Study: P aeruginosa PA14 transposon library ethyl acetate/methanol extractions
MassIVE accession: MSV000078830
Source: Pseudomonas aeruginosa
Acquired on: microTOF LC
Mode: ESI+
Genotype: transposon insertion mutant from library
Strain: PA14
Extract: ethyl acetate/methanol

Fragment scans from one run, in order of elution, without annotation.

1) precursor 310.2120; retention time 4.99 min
strong (>30%): 159.068 172.077 175.060 183.066 184.077 186.056 188.072 189.044 196.075 200.070 209.078 227.096 263.117
medium (5-30%): 103.059 158.064 160.070 162.047 173.102 174.060 176.077 187.054 190.088 198.083 199.063 201.078 210.092 213.084 224.119 225.122 226.089 228.106 248.238 255.124 261.074 291.197 298.233

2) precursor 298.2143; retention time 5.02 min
strong (>30%): 184.077 298.218
medium (5-30%): 159.067 172.076 185.084 186.089 198.091
weak (<5%): 145.055 158.063 160.071 168.080 173.081 183.068 187.097 212.109 228.142

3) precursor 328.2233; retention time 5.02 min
strong (>30%): 159.069 172.076 326.247
medium (5-30%): 158.062 160.072 162.055 173.078 175.062 184.076 186.090 198.090 210.092 325.233
weak (<5%): 132.043 146.059 161.083 174.055 176.076 183.071 188.075 191.044 200.103 202.083 212.108 213.121 214.116 223.127 225.112 227.125 228.131 231.032 242.160 270.121 287.186 303.107 310.220

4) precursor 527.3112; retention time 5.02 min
strong (>30%): 211.129 357.187 381.263
medium (5-30%): 159.067 169.046 185.077 196.066 207.097 212.142 216.119 219.014 220.034 227.019 229.143 235.149 258.152 263.107 268.176 286.183 287.121 289.134 290.175 296.145 305.119 316.221 318.148 327.113 358.213 379.245 382.269 382.916 384.139 409.174 415.331 457.326 524.409

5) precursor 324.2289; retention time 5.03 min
strong (>30%): 172.075 324.232
medium (5-30%): 146.064 159.068 160.073 173.083 183.072 184.074 185.085 196.075 198.091 199.103
weak (<5%): 110.997 120.038 125.126 137.040 144.052 153.024 158.056 167.076 168.083 174.060 177.035 180.086 182.080 185.023 186.092 187.103 211.085 212.108 224.109 225.107 226.124 238.100 256.174 296.200

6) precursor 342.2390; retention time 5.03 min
strong (>30%): 159.069 342.244
medium (5-30%): 158.062 160.076 162.055 172.075 175.063 184.074 186.091 188.070 197.079 198.093 199.095 200.107 201.124 212.102 244.134 256.164 323.220 324.233 340.225
weak (<5%): 98.099 118.063 153.126 182.055 183.075 183.185 210.095 230.125 240.130 245.151 252.130 254.156 259.162 296.200 325.236

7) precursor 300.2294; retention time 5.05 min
strong (>30%): 300.233
medium (5-30%): 159.068 172.075 184.077 185.083 298.216
weak (<5%): 158.061 160.075 168.085 172.910 173.081 175.060 186.091 198.090 200.074 213.116 214.094 228.126 232.264 242.156 256.174 298.343

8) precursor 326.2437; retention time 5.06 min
strong (>30%): 172.076 198.090 324.234 326.247
medium (5-30%): 159.069 160.069 173.081 183.065 184.076 185.082 186.087 199.095 211.097
weak (<5%): 137.100 145.049 146.056 158.058 162.055 174.089 182.099 190.029 196.075 200.096 201.109 202.056 212.103 214.127 224.101 225.110 226.108 251.290 255.151 256.170 262.063 262.156 271.180

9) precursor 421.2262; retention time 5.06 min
strong (>30%): 221.052 289.004 321.143 421.230
medium (5-30%): 146.984 149.060 190.097 191.973 192.973 203.053 210.006 227.096 245.104 249.998 255.185 264.826 267.967 274.993 275.956 279.174 282.935 286.992 293.005 307.018 308.023 322.156 332.979 333.992 336.974 341.258 402.084 419.273

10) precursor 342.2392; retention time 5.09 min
strong (>30%): 159.067 340.225 342.244
medium (5-30%): 158.059 160.072 162.054 172.076 173.085 174.053 175.064 176.071 183.066 184.076 185.083 186.063 196.074 198.091 238.128 252.132 324.232 325.233
weak (<5%): 129.070 145.048 168.074 187.085 188.072 197.076 200.105 202.086 210.090 226.123 244.130 254.149 258.137 289.839 322.213

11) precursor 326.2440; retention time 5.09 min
strong (>30%): 324.233 326.247
medium (5-30%): 159.066 160.073 172.076 173.077 184.074 185.084 186.092 198.089
weak (<5%): 129.071 130.058 142.070 144.045 146.056 158.064 171.062 183.069 190.030 196.066 197.085 199.099 200.095 206.025 210.094 212.103 214.088 222.129 224.109 225.101 226.137 226.750 270.188 282.946 296.211 313.210

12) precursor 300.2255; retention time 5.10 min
strong (>30%): 298.217 300.228
medium (5-30%): 147.067 159.067 160.072 172.076 173.082 174.055 175.065 184.076 185.077 186.088 214.080 298.353
weak (<5%): 93.064 128.052 128.984 146.064 156.075 157.024 158.056 162.055 170.097 176.075 187.059 196.075 198.089 203.108 209.019 210.117 213.130 216.109 227.096 231.061 271.212 284.180
